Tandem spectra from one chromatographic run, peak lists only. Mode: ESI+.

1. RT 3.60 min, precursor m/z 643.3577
402.229[91.3]
341.253[36.9]
227.176[100.0]
200.131[29.7]
199.181[59.6]
185.129[40.4]
173.125[36.9]
169.097[36.9]
129.102[76.9]
110.071[39.2]

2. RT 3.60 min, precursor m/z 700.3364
431.179[54.4]
360.213[46.5]
359.199[100.0]
316.153[53.7]
268.165[55.2]
198.126[46.8]
188.111[44.1]
187.106[94.0]
159.110[87.4]
129.099[50.5]

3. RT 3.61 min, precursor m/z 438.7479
311.136[23.4]
185.093[19.0]
159.077[18.1]
158.093[21.1]
136.074[28.6]
130.083[22.0]
129.103[100.0]
120.080[92.4]
110.072[26.8]
103.056[17.1]

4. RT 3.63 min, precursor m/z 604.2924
582.235[19.2]
284.195[23.5]
250.123[22.7]
215.135[14.3]
201.120[19.0]
185.163[40.0]
185.127[100.0]
158.134[18.6]
157.133[80.4]
129.103[14.9]

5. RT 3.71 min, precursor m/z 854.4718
854.464[39.6]
669.374[41.3]
668.371[100.0]
651.355[30.5]
555.287[71.0]
538.264[42.8]
527.294[44.0]
442.204[24.2]
356.188[26.1]
243.112[26.8]

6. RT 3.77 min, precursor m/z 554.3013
260.195[42.4]
215.140[25.6]
201.127[51.2]
187.143[100.0]
143.081[26.5]
136.075[52.5]
129.102[26.3]
120.081[28.0]
110.071[28.6]
101.068[29.7]

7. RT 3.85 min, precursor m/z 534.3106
454.275[73.6]
255.142[62.2]
201.119[49.7]
187.105[75.0]
159.114[52.7]
136.074[85.1]
129.102[72.3]
120.081[100.0]
112.088[50.3]
110.071[61.1]

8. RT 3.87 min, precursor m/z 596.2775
379.220[49.8]
345.225[45.1]
226.120[40.6]
201.124[44.6]
200.138[56.0]
183.148[47.2]
175.118[46.4]
173.127[44.2]
136.074[100.0]
129.103[42.2]

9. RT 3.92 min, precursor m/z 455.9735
400.158[23.2]
353.159[20.6]
257.138[22.2]
237.122[35.4]
235.116[44.2]
229.153[20.2]
136.075[82.4]
129.101[22.8]
120.079[62.0]
110.070[100.0]

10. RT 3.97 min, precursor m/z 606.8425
240.096[41.4]
237.123[74.0]
235.118[71.9]
183.148[43.6]
155.081[100.0]
147.112[61.9]
136.075[44.5]
129.104[62.7]
120.081[54.1]
110.069[95.9]

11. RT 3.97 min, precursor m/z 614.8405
511.253[56.2]
243.128[58.4]
233.150[53.3]
217.083[52.7]
189.088[60.0]
171.079[54.6]
155.082[73.0]
136.073[100.0]
129.103[87.0]
120.067[52.4]

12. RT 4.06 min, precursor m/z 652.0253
393.235[64.1]
327.134[78.6]
244.163[89.3]
227.101[61.4]
197.131[63.1]
143.115[88.1]
136.074[76.2]
129.101[100.0]
120.079[90.5]
110.069[61.6]

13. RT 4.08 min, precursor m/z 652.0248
576.327[61.0]
226.117[59.1]
216.098[59.7]
201.124[75.9]
199.107[60.5]
171.114[100.0]
136.077[62.6]
129.102[95.5]
120.079[62.8]
110.070[78.0]

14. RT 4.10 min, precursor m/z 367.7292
306.155[21.6]
236.121[15.1]
235.117[100.0]
209.101[26.0]
207.124[25.9]
181.108[13.5]
166.060[28.5]
162.100[15.5]
157.133[41.0]
110.069[49.5]

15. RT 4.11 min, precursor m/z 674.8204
571.322[64.6]
442.273[57.2]
285.157[58.8]
263.099[99.5]
235.108[65.1]
228.134[50.4]
217.082[55.0]
201.124[49.6]
129.100[79.8]
120.079[100.0]

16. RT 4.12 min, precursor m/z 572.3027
500.281[47.1]
226.121[44.6]
211.143[52.4]
197.129[46.7]
185.091[55.0]
183.152[65.4]
173.127[63.0]
157.094[43.4]
141.099[43.2]
129.101[100.0]

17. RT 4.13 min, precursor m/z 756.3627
756.363[100.0]
747.864[22.8]
601.303[14.1]
258.108[19.8]
201.087[17.6]
195.089[19.3]
147.107[14.0]
129.068[14.1]
110.070[18.6]
102.059[14.0]

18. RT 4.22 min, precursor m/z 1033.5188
1033.518[34.4]
599.334[39.6]
528.302[16.8]
506.226[14.5]
500.300[18.9]
486.254[18.5]
436.193[23.1]
435.192[100.0]
415.217[18.6]
397.203[32.7]

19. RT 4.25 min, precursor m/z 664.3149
622.024[100.0]
416.195[37.6]
230.078[27.3]
229.120[30.3]
189.069[44.8]
186.122[36.7]
169.096[26.2]
143.119[36.9]
120.078[29.6]
110.070[76.8]

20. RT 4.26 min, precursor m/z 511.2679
494.272[49.9]
344.143[33.6]
259.139[26.5]
235.106[42.2]
229.117[52.2]
201.123[75.0]
185.128[27.3]
175.118[24.6]
157.132[100.0]
120.079[27.6]

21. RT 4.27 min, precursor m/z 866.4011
866.401[100.0]
697.353[29.1]
696.385[23.7]
597.282[36.9]
534.227[23.2]
516.211[24.5]
491.257[26.1]
455.211[26.0]
342.132[25.2]
229.119[27.5]

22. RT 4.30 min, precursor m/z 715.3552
567.380[67.3]
356.196[49.0]
355.232[47.0]
253.114[43.2]
246.142[45.4]
242.150[72.1]
227.175[77.1]
211.144[39.4]
200.138[49.0]
136.075[100.0]

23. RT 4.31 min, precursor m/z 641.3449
641.348[25.2]
364.147[26.1]
244.165[39.6]
235.108[46.3]
226.117[26.4]
215.135[22.3]
207.113[100.0]
201.105[25.1]
129.101[49.8]
120.079[21.9]

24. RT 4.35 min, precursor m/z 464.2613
360.194[36.8]
315.174[27.5]
254.122[27.9]
175.119[27.9]
173.128[44.7]
159.094[34.4]
155.116[38.4]
129.101[100.0]
120.079[51.2]
110.071[38.4]

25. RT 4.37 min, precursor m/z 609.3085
346.123[35.9]
328.114[39.2]
245.076[29.2]
244.164[100.0]
217.082[23.9]
201.121[23.2]
173.127[29.7]
147.111[26.5]
136.074[32.3]
129.102[32.4]

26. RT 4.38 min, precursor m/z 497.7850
354.212[24.6]
229.154[73.9]
215.138[40.5]
187.144[100.0]
175.117[28.3]
171.113[25.3]
169.133[26.8]
143.117[39.6]
120.080[29.7]
110.069[24.9]

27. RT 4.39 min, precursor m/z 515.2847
486.292[22.1]
215.135[25.2]
213.158[26.2]
201.122[34.7]
185.162[32.4]
143.114[21.4]
136.076[21.6]
129.101[51.1]
120.079[100.0]
110.071[36.4]

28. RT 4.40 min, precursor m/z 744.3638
529.278[72.9]
515.243[24.5]
402.159[53.5]
374.166[22.6]
331.125[30.8]
284.182[22.2]
283.176[100.0]
260.089[54.4]
247.109[40.6]
129.102[28.4]

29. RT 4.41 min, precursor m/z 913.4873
803.433[23.3]
628.331[15.0]
530.263[25.0]
529.260[100.0]
440.212[15.9]
412.219[14.5]
327.129[54.5]
244.165[17.7]
136.077[17.0]
129.098[17.1]

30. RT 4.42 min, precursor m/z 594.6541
390.211[32.5]
350.216[31.1]
237.133[89.9]
220.109[38.1]
204.133[49.0]
166.060[66.8]
159.091[89.6]
129.104[49.9]
120.079[32.0]
110.071[100.0]

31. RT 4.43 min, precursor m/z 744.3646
530.280[28.8]
529.279[85.6]
402.161[62.9]
331.122[41.7]
284.178[26.4]
283.176[100.0]
260.087[63.8]
247.110[40.1]
200.103[28.1]
129.101[52.9]

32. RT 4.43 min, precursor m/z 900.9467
584.248[29.0]
472.273[34.9]
465.235[35.5]
373.208[34.5]
345.214[29.6]
318.165[100.0]
279.115[29.2]
260.123[29.3]
229.153[99.5]
187.107[34.6]

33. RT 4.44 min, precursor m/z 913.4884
913.486[31.1]
803.451[37.0]
530.261[53.2]
529.257[100.0]
412.232[27.6]
327.127[66.2]
181.099[27.4]
129.103[37.5]
120.077[36.3]
110.072[27.2]

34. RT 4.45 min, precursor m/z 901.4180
465.235[34.9]
419.169[41.3]
345.218[39.1]
328.155[44.1]
319.165[44.5]
318.166[82.8]
279.114[35.6]
260.124[37.8]
251.120[48.0]
229.156[100.0]

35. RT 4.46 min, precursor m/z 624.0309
622.029[100.0]
558.015[3.7]
540.006[10.0]
477.988[3.8]

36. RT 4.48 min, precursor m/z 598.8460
455.213[53.0]
427.216[25.0]
345.135[23.6]
342.128[81.4]
327.237[28.2]
258.142[26.0]
242.149[100.0]
185.128[68.7]
157.133[93.0]
129.102[36.6]

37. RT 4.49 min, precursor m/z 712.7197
405.223[73.1]
375.227[50.8]
292.140[100.0]
215.136[53.9]
187.109[57.1]
185.130[50.3]
157.132[83.8]
136.073[50.8]
129.102[62.4]
110.068[53.9]

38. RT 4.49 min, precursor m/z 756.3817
754.382[58.3]
619.328[41.2]
520.274[100.0]
355.200[65.1]
286.175[37.4]
226.155[47.6]
185.127[47.8]
173.125[50.6]
157.131[58.2]
129.102[31.8]

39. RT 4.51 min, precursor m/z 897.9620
897.963[14.1]
472.278[11.8]
373.210[34.4]
345.212[43.6]
292.130[13.1]
260.124[26.2]
242.113[30.3]
230.156[13.9]
229.154[100.0]
185.091[12.0]

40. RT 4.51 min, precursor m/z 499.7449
278.152[30.3]
251.102[25.0]
217.135[21.5]
217.082[31.0]
202.124[19.6]
201.122[100.0]
183.114[19.9]
147.114[37.5]
136.075[72.0]
120.079[27.7]

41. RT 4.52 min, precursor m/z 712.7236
651.686[63.9]
651.353[60.7]
651.023[49.8]
503.259[54.5]
483.292[89.7]
313.188[52.1]
299.171[50.0]
292.138[100.0]
242.147[81.1]
157.132[98.8]

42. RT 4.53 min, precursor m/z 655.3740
471.255[39.4]
325.183[36.5]
296.198[37.6]
212.102[100.0]
201.120[60.4]
183.115[37.0]
147.076[66.4]
136.074[31.5]
130.048[48.4]
129.102[32.7]

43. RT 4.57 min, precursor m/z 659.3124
258.145[43.6]
215.137[26.4]
187.143[27.8]
187.108[28.4]
166.084[27.0]
159.088[25.5]
147.112[28.7]
136.074[100.0]
129.101[34.1]
120.078[44.2]

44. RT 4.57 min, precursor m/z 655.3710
471.246[47.8]
325.188[47.5]
313.159[50.4]
215.135[100.0]
201.121[83.6]
169.096[47.5]
159.089[63.3]
143.119[45.1]
136.074[69.4]
120.081[69.4]

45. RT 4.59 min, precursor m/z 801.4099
799.360[61.4]
361.220[32.3]
328.187[41.7]
285.196[24.7]
284.196[98.1]
185.162[36.9]
171.112[100.0]
143.118[26.4]
136.074[29.4]
120.075[25.6]

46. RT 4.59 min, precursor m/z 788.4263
788.427[65.7]
517.276[94.5]
472.257[73.6]
419.226[74.4]
370.206[53.9]
299.167[41.5]
272.159[100.0]
242.150[85.2]
215.136[38.8]
197.127[59.1]

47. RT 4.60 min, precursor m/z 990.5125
990.506[42.9]
775.394[86.3]
774.402[100.0]
675.320[38.8]
645.355[44.2]
528.268[42.7]
362.174[51.0]
318.177[66.9]
229.117[57.7]
217.118[63.4]

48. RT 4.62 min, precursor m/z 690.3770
690.378[86.1]
561.297[49.4]
477.233[45.2]
463.212[46.9]
364.148[46.7]
277.117[65.4]
244.167[86.3]
226.152[79.2]
129.102[59.6]
120.079[100.0]

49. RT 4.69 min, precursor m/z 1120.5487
1120.547[78.7]
989.450[17.5]
890.380[21.1]
741.419[19.9]
629.331[36.2]
628.329[100.0]
497.236[41.9]
398.165[60.3]
380.146[37.9]
251.102[22.7]

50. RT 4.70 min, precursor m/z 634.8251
345.142[67.6]
244.165[93.6]
231.099[68.2]
229.154[47.6]
215.130[36.5]
203.101[100.0]
200.139[58.0]
159.092[37.3]
136.075[39.5]
120.080[58.4]

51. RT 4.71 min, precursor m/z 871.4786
871.469[100.0]
643.336[80.1]
626.318[42.7]
625.337[47.4]
556.308[36.8]
443.215[39.2]
425.216[81.6]
330.141[51.7]
312.127[72.9]
229.150[35.3]

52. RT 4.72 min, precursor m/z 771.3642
659.778[17.7]
659.285[28.3]
658.783[78.8]
658.280[100.0]
652.306[28.9]
302.150[18.5]
274.153[11.2]
227.175[15.2]
199.180[43.1]
155.080[43.3]

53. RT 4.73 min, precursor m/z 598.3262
400.267[100.0]
396.198[35.0]
263.134[32.6]
255.144[28.7]
243.109[32.6]
226.154[38.8]
211.145[50.6]
183.112[28.1]
129.102[47.7]
120.078[63.9]

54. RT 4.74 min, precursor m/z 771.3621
659.783[15.5]
659.283[46.6]
658.781[63.6]
658.279[100.0]
652.302[23.1]
302.150[30.5]
227.175[20.0]
199.180[41.3]
155.081[45.5]
120.080[24.3]

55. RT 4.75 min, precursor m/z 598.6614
400.265[94.8]
356.185[45.8]
284.195[46.9]
226.153[44.6]
211.145[82.2]
183.147[55.9]
175.118[100.0]
171.114[46.7]
129.103[72.8]
110.071[46.2]

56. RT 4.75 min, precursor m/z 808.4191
397.280[20.3]
330.165[34.8]
328.185[33.2]
299.210[21.4]
298.210[73.2]
231.098[28.0]
185.166[20.8]
185.129[100.0]
157.133[55.4]
120.080[20.5]

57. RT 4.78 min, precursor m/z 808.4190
716.289[39.4]
623.323[32.0]
361.221[35.7]
328.188[35.5]
298.211[100.0]
215.141[38.3]
213.157[44.6]
201.123[40.0]
185.129[88.5]
157.131[64.7]

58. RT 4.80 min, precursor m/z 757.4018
757.405[24.3]
478.779[22.7]
459.189[61.6]
431.189[37.7]
347.112[28.0]
346.106[100.0]
289.084[29.5]
213.085[23.2]
174.056[23.5]
129.100[25.9]

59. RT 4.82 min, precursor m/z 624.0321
622.028[100.0]
558.015[3.4]
540.005[11.7]
477.990[5.6]
475.992[3.1]

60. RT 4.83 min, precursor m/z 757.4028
755.410[36.7]
754.403[38.7]
744.469[26.8]
478.775[58.5]
459.185[64.6]
346.103[100.0]
314.683[28.8]
284.126[36.3]
201.122[54.5]
136.075[45.3]

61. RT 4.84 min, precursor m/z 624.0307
622.028[100.0]
558.016[4.0]
540.004[12.7]
477.988[4.4]
475.993[3.2]
455.984[3.3]

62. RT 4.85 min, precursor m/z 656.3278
244.164[100.0]
231.113[31.8]
226.149[28.4]
215.140[48.7]
214.121[27.2]
211.142[27.3]
187.143[74.7]
185.126[27.0]
129.104[29.3]
120.079[32.6]

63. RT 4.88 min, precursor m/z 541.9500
278.153[40.6]
252.110[21.9]
229.117[54.4]
201.123[87.2]
183.113[31.2]
159.090[29.5]
147.113[24.9]
136.075[100.0]
130.085[34.5]
129.101[37.8]

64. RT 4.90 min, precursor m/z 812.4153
812.424[100.0]
698.359[26.2]
561.773[26.8]
405.167[26.0]
278.151[34.6]
215.137[31.9]
147.111[37.9]
136.074[41.9]
129.101[32.3]
120.079[39.4]

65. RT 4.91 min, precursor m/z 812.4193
812.416[100.0]
542.303[40.2]
360.151[39.9]
341.223[39.9]
233.162[49.1]
229.118[52.0]
201.125[38.8]
147.109[44.8]
136.075[63.3]
129.101[39.1]

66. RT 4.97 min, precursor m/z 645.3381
554.247[100.0]
538.313[42.9]
537.312[92.9]
367.139[55.2]
269.161[39.8]
255.144[49.0]
217.117[46.5]
159.092[41.4]
120.079[41.1]
110.071[44.1]

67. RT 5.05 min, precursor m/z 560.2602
560.259[100.0]
558.238[10.8]
557.242[8.4]
554.240[10.9]
540.218[8.2]
525.248[7.4]
524.243[14.2]
522.223[7.5]
517.188[7.4]
506.228[11.8]

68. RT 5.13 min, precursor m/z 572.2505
572.245[20.0]
556.231[13.1]
555.243[25.3]
554.243[100.0]
553.212[14.1]
552.208[39.4]
536.237[15.0]
534.194[30.5]
518.211[10.5]
516.180[21.0]

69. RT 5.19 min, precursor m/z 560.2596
560.259[100.0]
558.244[75.7]
554.228[10.7]
552.230[10.8]
540.234[12.3]
534.199[11.5]
524.237[15.3]
523.222[10.0]
522.223[14.5]
506.224[10.1]

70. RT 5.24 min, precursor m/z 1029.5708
514.281[42.4]
498.278[18.2]
497.276[29.8]
496.271[100.0]
481.278[17.2]
480.276[56.9]
479.262[15.9]
478.260[45.6]
462.265[25.4]
460.249[23.0]

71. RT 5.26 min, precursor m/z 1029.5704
515.285[15.5]
514.282[40.5]
497.276[26.7]
496.271[100.0]
480.275[40.8]
479.264[17.5]
478.261[45.7]
462.264[16.7]
460.250[20.3]
335.237[15.1]

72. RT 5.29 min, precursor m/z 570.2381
570.235[20.1]
555.250[10.2]
554.236[27.5]
553.230[45.9]
552.227[100.0]
551.194[10.2]
536.231[9.1]
534.212[22.1]
227.105[8.7]
120.079[9.2]

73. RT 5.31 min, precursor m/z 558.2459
558.245[100.0]
556.232[8.9]
555.241[7.2]
540.228[6.4]
538.231[9.6]
524.231[9.5]
522.226[10.0]
199.182[6.7]
136.072[5.9]
120.080[5.9]

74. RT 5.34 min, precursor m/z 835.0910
579.298[35.1]
578.788[24.4]
552.224[19.7]
478.261[19.7]
203.104[100.0]
200.138[22.4]
173.128[53.4]
129.101[30.2]
120.080[37.3]
102.058[19.5]

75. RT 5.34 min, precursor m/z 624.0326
622.029[100.0]
558.016[4.1]
540.005[12.7]
477.990[5.1]
475.994[3.1]

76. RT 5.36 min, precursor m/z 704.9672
669.403[27.7]
300.118[31.3]
261.161[31.4]
260.107[78.1]
187.143[61.3]
186.123[32.3]
136.075[36.8]
129.102[100.0]
110.069[44.3]
102.052[28.4]

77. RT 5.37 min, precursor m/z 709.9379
547.346[58.4]
546.840[66.1]
263.136[52.1]
244.164[53.2]
241.080[48.5]
214.116[100.0]
186.123[60.4]
149.070[43.0]
136.076[59.2]
129.102[56.5]

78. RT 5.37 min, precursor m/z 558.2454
558.248[100.0]
556.240[22.8]
555.230[15.9]
288.139[14.1]
256.142[16.6]
227.175[20.1]
199.181[14.1]
166.054[14.7]
147.077[21.9]
110.072[17.2]

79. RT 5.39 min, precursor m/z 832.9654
651.382[46.9]
650.876[67.7]
310.210[33.9]
270.109[34.9]
251.102[100.0]
223.107[99.1]
203.103[36.3]
201.123[43.2]
197.128[58.2]
169.132[63.2]

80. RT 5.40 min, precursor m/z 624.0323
622.028[100.0]
558.015[4.9]
540.005[10.7]
477.988[4.9]
455.987[3.6]

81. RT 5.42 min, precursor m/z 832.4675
651.384[31.3]
650.882[37.6]
560.306[25.8]
496.287[22.6]
251.102[44.7]
223.106[59.9]
215.134[28.9]
201.125[25.9]
197.128[100.0]
169.132[57.8]

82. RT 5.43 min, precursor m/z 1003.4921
1003.497[85.0]
897.433[80.9]
896.934[100.0]
493.271[49.0]
442.273[50.6]
394.207[72.7]
298.170[64.3]
280.165[55.4]
214.117[69.2]
199.109[57.2]

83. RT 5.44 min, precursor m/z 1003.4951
897.941[42.3]
897.438[51.0]
571.315[41.8]
442.275[40.5]
412.214[60.6]
394.206[79.8]
280.165[42.9]
214.120[100.0]
199.104[49.9]
173.126[51.4]

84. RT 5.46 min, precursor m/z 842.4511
750.898[61.4]
750.403[79.6]
485.306[80.1]
373.188[57.8]
261.113[57.2]
260.107[100.0]
215.136[72.0]
187.144[92.4]
129.101[67.3]
120.081[60.7]

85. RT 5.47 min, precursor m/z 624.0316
622.028[100.0]
558.013[4.5]
540.005[11.2]
477.988[5.0]

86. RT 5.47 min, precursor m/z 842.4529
654.122[65.7]
485.304[55.6]
260.107[100.0]
243.131[66.4]
217.124[67.4]
201.121[62.9]
173.130[60.6]
136.075[70.9]
129.102[75.2]
120.082[67.2]

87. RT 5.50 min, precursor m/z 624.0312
622.029[100.0]
558.017[3.3]
540.006[10.7]
477.990[5.2]

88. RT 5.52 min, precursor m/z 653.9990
601.362[36.7]
373.259[35.0]
215.138[49.0]
195.086[54.1]
185.164[33.5]
175.118[38.2]
136.075[88.2]
129.102[100.0]
120.080[57.8]
110.071[66.7]

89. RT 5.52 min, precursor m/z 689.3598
633.367[37.0]
632.372[82.8]
201.127[22.8]
187.107[32.9]
159.112[100.0]
159.090[57.2]
155.079[25.0]
136.074[25.4]
129.100[24.6]
120.079[47.3]

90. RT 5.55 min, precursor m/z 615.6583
300.158[42.8]
275.203[41.9]
244.100[41.1]
229.118[57.4]
201.128[65.8]
200.137[26.3]
187.070[52.3]
159.076[48.7]
129.102[100.0]
120.078[34.4]

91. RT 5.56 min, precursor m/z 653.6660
298.172[42.8]
197.127[49.9]
187.142[70.9]
186.121[42.6]
143.117[42.3]
136.074[56.9]
129.102[100.0]
120.080[95.7]
110.071[61.7]
102.055[42.3]

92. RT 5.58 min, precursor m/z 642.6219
552.224[90.3]
541.337[46.2]
428.260[94.6]
331.208[48.3]
325.190[50.4]
244.163[61.0]
175.119[58.0]
143.118[73.7]
129.102[81.0]
120.080[100.0]

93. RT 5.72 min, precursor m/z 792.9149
560.257[11.8]
554.239[17.2]
538.275[31.8]
501.214[16.2]
500.213[41.6]
498.284[11.9]
480.274[24.5]
463.269[34.2]
462.265[100.0]
337.251[40.8]

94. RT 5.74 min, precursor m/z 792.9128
554.242[16.7]
538.278[28.1]
520.268[12.8]
518.223[14.1]
500.212[47.7]
480.276[29.0]
463.268[28.4]
462.265[100.0]
338.254[12.7]
337.251[43.4]

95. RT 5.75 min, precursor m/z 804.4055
560.261[21.2]
538.280[18.8]
518.178[12.9]
502.258[14.4]
500.212[16.9]
484.247[11.3]
480.278[27.3]
463.267[30.7]
462.265[100.0]
337.250[35.8]

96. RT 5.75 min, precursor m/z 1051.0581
539.278[20.1]
538.278[100.0]
520.268[27.5]
516.297[12.1]
502.254[12.3]
498.287[16.7]
480.276[37.6]
463.269[25.2]
462.266[73.7]
337.251[17.2]

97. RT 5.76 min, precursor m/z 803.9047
560.261[12.5]
554.249[12.8]
538.276[14.6]
500.214[11.8]
480.278[18.2]
464.266[14.1]
463.268[32.2]
462.266[100.0]
338.256[10.9]
337.249[29.6]

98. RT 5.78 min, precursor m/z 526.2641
502.254[36.5]
484.242[75.9]
474.746[33.1]
474.239[35.7]
463.265[39.7]
462.265[100.0]
337.251[76.0]
319.241[42.9]
148.004[73.9]
126.021[32.5]

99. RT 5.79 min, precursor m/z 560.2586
560.261[100.0]
558.237[25.9]
555.243[10.0]
554.245[29.9]
524.238[14.2]
507.232[6.8]
506.230[24.5]
504.212[12.6]
337.252[13.7]
319.246[7.3]

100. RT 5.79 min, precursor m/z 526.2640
520.266[36.1]
502.255[68.1]
484.241[73.2]
474.749[37.3]
474.242[76.5]
463.270[39.9]
462.265[100.0]
395.253[61.0]
337.251[67.1]
148.003[62.0]

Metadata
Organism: Mus musculus
MS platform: maXis
Preparation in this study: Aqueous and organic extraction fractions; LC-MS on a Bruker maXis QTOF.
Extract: aqueous
Data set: Mouse dataset
